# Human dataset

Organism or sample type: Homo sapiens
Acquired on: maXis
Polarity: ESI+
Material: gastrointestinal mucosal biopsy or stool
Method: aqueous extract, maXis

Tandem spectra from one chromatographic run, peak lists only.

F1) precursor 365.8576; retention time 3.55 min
251.146 (33), 230.071 (22), 223.152 (24), 214.125 (23), 209.097 (56), 201.118 (25), 200.138 (19), 191.091 (22), 183.107 (18), 182.105 (20), 181.104 (36), 166.057 (27), 159.087 (29), 151.079 (18), 147.114 (51), 143.113 (18), 138.086 (18), 136.082 (20), 129.100 (71), 120.079 (36), 115.047 (19), 110.069 (100)

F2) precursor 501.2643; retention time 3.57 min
485.251 (22), 424.201 (15), 376.099 (13), 329.166 (14), 310.163 (13), 286.128 (20), 245.065 (17), 240.124 (13), 233.082 (16), 219.070 (21), 201.114 (15), 199.063 (16), 197.156 (13), 197.121 (14), 187.063 (17), 183.143 (15), 181.054 (15), 171.069 (20), 143.111 (19), 136.070 (27), 129.097 (100), 102.051 (30)

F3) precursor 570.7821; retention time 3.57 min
288.009 (4), 287.006 (27), 286.012 (10), 285.009 (70), 244.120 (3), 240.124 (2), 231.089 (2), 226.108 (3), 215.129 (2), 213.079 (2), 158.000 (5), 157.008 (7), 156.005 (100), 129.097 (13), 108.040 (10), 92.045 (2)

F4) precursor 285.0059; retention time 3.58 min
157.998 (3), 157.006 (7), 156.003 (75), 132.006 (3), 130.009 (12), 109.041 (6), 108.039 (100), 92.045 (15)

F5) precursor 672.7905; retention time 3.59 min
546.240 (18), 465.208 (8), 464.704 (15), 415.207 (16), 399.164 (18), 383.169 (14), 381.155 (9), 358.188 (10), 355.176 (9), 316.132 (13), 299.126 (8), 298.122 (35), 284.108 (21), 244.152 (24), 230.105 (7), 229.106 (34), 226.142 (9), 213.075 (21), 202.115 (15), 201.112 (100), 171.066 (17), 129.095 (15)

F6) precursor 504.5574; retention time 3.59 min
424.193 (20), 310.160 (19), 245.063 (32), 233.083 (14), 230.137 (21), 227.053 (12), 219.068 (35), 213.076 (12), 208.095 (12), 201.114 (19), 188.066 (14), 175.109 (15), 173.082 (12), 171.067 (30), 147.104 (23), 136.069 (22), 130.098 (14), 130.078 (16), 129.095 (100), 114.049 (13), 110.066 (16), 102.048 (31)

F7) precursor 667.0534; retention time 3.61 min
621.990 (31), 387.130 (39), 316.095 (56), 288.102 (28), 286.086 (19), 258.093 (18), 245.062 (38), 240.121 (25), 227.052 (65), 226.104 (15), 217.068 (21), 215.127 (17), 215.092 (15), 213.073 (20), 199.059 (21), 187.060 (23), 171.103 (18), 159.066 (22), 148.049 (16), 144.057 (16), 143.110 (36), 129.094 (100)

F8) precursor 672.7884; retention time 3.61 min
546.234 (10), 544.177 (9), 415.138 (9), 398.179 (9), 313.171 (9), 298.122 (20), 284.107 (14), 244.152 (14), 244.114 (16), 240.120 (23), 230.103 (10), 229.104 (30), 226.105 (19), 216.122 (11), 213.074 (24), 201.112 (56), 201.076 (15), 200.090 (9), 195.101 (11), 185.081 (15), 183.138 (9), 129.095 (100)

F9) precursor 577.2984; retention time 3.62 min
577.298 (20), 545.266 (14), 477.239 (14), 244.113 (17), 228.155 (13), 226.108 (17), 216.086 (15), 203.086 (13), 201.110 (27), 200.124 (13), 189.077 (14), 187.095 (13), 185.152 (15), 185.080 (21), 169.086 (23), 157.089 (22), 147.104 (14), 141.092 (16), 136.069 (13), 129.095 (100), 120.074 (19), 110.066 (19)

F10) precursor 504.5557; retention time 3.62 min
467.159 (17), 365.175 (17), 299.088 (15), 219.068 (21), 213.072 (26), 201.120 (22), 199.097 (25), 197.111 (15), 195.098 (16), 186.115 (15), 171.065 (26), 169.084 (18), 159.083 (22), 157.086 (18), 155.073 (22), 145.057 (15), 141.092 (23), 136.068 (21), 129.096 (100), 127.077 (29), 115.080 (21), 110.065 (29)

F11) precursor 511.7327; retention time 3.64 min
488.258 (49), 417.225 (35), 304.146 (27), 287.121 (12), 269.111 (17), 266.112 (13), 209.093 (11), 187.075 (10), 186.115 (12), 175.110 (44), 173.084 (14), 170.052 (12), 160.086 (13), 159.084 (100), 158.084 (18), 157.125 (12), 136.069 (39), 132.074 (19), 130.060 (10), 129.096 (29), 110.066 (35), 102.049 (14)

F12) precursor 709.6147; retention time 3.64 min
585.223 (11), 442.208 (8), 344.112 (10), 313.169 (7), 258.131 (7), 258.095 (7), 244.118 (15), 240.122 (19), 230.103 (6), 226.108 (21), 217.071 (8), 216.123 (8), 213.078 (15), 209.083 (10), 198.114 (6), 187.135 (6), 185.084 (7), 183.140 (7), 130.098 (8), 129.096 (100), 106.044 (15), 102.049 (11)
